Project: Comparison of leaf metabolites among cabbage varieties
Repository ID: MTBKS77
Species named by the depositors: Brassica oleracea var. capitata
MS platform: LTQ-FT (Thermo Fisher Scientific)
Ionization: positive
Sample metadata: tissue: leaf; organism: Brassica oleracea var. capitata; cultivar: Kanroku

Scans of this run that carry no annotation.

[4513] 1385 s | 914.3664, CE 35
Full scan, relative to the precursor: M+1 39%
585.3852/338
605.2177/371
700.1294/340
702.7048/458
716.3284/269
733.9279/511
735.5984/468
751.3973/342
765.4507/300
830.6852/999
831.5295/722
864.9312/705
878.1763/461
896.3111/629

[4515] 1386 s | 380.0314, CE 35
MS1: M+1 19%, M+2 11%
311.9132/999

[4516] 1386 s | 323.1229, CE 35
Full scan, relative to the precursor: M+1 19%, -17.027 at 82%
282.0142/39
305.9992/999
307.0947/31

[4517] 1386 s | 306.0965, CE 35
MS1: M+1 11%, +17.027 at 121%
130.1214/999

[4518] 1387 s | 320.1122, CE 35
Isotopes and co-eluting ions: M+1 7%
242.1114/638
254.1704/63
260.1231/475
272.1674/87
284.0756/57
302.0691/999

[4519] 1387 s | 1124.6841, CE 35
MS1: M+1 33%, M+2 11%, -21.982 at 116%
864.4772/21
994.5950/43
995.6975/69
1038.6636/31
1065.6396/571
1066.6438/999
1096.7034/35
1105.6182/108
1106.6582/227

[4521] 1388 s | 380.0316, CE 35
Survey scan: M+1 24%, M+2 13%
311.9454/999

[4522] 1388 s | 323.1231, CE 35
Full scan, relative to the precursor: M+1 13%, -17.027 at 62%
281.8310/26
305.9274/999

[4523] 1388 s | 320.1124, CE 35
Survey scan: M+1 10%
130.1258/290
242.1481/655
254.1345/73
260.0361/497
270.1631/22
272.1779/83
284.1595/42
302.0846/999

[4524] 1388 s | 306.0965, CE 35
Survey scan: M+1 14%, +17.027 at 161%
130.1227/999

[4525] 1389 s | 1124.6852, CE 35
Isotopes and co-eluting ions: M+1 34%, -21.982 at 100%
994.4902/54
995.5557/60
1037.6631/21
1038.7540/34
1065.6165/641
1066.6228/999
1095.6223/25
1096.6771/38
1105.6274/145
1106.6255/260

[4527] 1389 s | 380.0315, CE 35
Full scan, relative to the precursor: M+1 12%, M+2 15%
311.9909/999

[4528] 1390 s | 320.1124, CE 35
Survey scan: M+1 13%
130.1631/268
242.1061/710
254.0977/58
259.9644/497
272.0986/89
284.1224/47
302.0748/999

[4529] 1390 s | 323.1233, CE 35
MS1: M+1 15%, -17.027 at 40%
282.0635/24
306.0126/999
306.9972/27

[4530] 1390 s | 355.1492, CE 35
130.1469/105
209.0005/33
226.1236/21
267.0582/68
309.0124/20
310.0207/173
313.9071/84
319.3454/105
320.0034/999
323.2360/52
328.3802/35
337.0565/285
338.0804/153

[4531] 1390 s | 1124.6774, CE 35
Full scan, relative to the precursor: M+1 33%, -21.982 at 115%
864.5322/23
994.6774/56
995.7201/56
1037.6615/21
1038.6382/35
1065.6824/756
1066.6421/999
1095.6970/34
1096.7334/44
1105.6870/172
1106.6733/250

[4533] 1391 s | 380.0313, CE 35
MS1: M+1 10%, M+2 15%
311.9495/999

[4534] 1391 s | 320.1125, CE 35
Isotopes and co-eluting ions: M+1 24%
130.1539/246
242.1562/617
254.1405/79
257.9929/20
259.9653/501
270.0323/21
272.1486/116
278.9813/26
284.0724/45
302.1530/999

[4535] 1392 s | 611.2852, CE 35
195.1464/120
366.2530/126
368.2469/85
369.1842/119
397.2733/451
398.2828/982
399.2566/201
436.2966/77
437.2163/127
448.2917/428
449.2552/999
450.2359/231
578.3480/279
579.3076/108

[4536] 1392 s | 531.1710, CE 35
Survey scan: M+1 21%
175.1278/147
207.0723/999
291.1880/27
351.0831/329
369.0229/918

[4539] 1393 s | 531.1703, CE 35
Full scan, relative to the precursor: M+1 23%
175.1441/138
207.1317/902
225.1375/25
351.0562/350
369.0599/999

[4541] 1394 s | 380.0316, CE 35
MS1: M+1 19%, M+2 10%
311.9008/999

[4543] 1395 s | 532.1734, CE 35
175.0533/82
176.1342/57
207.1110/812
208.1488/549
351.1154/151
352.1655/330
369.0574/377
370.0389/999

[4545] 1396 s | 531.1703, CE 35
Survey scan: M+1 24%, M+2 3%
175.1204/158
207.0656/985
225.1307/25
291.1699/26
351.0457/334
369.0162/999

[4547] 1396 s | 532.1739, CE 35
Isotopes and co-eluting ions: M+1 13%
175.0165/83
176.1040/51
207.0777/763
208.1134/579
226.0110/24
292.1457/25
351.0790/162
352.0912/364
368.9834/405
370.0046/999

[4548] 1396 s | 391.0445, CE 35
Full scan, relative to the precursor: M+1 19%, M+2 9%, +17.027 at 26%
117.9942/22
130.0643/999
149.1141/349
162.1497/408
167.0822/113
278.2951/57
279.0129/96
291.0204/26
309.8878/36
310.9445/827
373.2404/43
374.2479/44

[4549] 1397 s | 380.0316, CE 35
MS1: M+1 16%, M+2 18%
311.9119/999

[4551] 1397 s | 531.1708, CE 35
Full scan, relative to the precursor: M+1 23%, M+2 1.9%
175.1536/169
207.0701/999
225.0397/28
291.1419/25
351.0042/344
369.0363/981

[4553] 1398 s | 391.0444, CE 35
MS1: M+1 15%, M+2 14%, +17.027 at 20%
130.1266/999
149.1726/273
162.1672/246
167.1326/42
278.9918/106
309.3244/35
310.8382/724
344.9703/20
373.2542/36

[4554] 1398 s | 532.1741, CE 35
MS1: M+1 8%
175.1027/87
176.0946/55
207.0658/827
208.0700/680
291.9684/31
351.0670/152
352.0962/305
369.0421/419
370.0500/999
